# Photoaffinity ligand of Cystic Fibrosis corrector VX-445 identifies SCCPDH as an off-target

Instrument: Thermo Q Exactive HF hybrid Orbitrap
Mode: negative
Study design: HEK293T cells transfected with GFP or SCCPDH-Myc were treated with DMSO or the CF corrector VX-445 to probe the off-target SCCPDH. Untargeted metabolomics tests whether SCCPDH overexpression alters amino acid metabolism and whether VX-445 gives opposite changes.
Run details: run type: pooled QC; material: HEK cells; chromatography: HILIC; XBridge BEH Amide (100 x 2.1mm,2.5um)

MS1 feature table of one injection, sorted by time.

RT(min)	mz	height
22.26	89.024	1.7e5
22.27	174.956	1.1e5
22.30	89.024	1.7e5
22.34	96.970	1.6e5
22.35	146.965	8.8e4
22.38	89.024	1.8e5
22.38	96.970	1.7e5
22.40	132.867	1.1e5
22.42	132.867	1.1e5
22.45	146.965	9.0e4
22.53	89.024	1.8e5
22.68	112.985	2.8e5
22.69	96.970	1.6e5
22.73	146.965	8.7e4
22.84	96.970	1.5e5
22.85	146.965	9.1e4
22.87	89.024	1.8e5
22.87	89.025	1.7e5
23.27	112.985	2.8e5
23.32	132.867	1.1e5
23.35	112.985	2.8e5
23.35	96.970	1.4e5
23.37	89.024	1.5e5
23.57	106.041	8.6e4
23.61	106.041	9.7e4
23.72	106.041	1.0e5
24.08	96.970	1.3e5
24.16	106.041	1.4e5
24.23	89.024	1.7e5
24.37	89.024	1.6e5
24.48	89.024	1.6e5
24.49	89.024	1.6e5
24.50	132.867	1.0e5
24.53	96.970	1.2e5
24.70	106.041	1.5e5
24.70	89.024	1.6e5
24.82	89.024	1.6e5
24.92	106.041	1.7e5
24.99	89.024	1.7e5
25.18	106.041	1.6e5
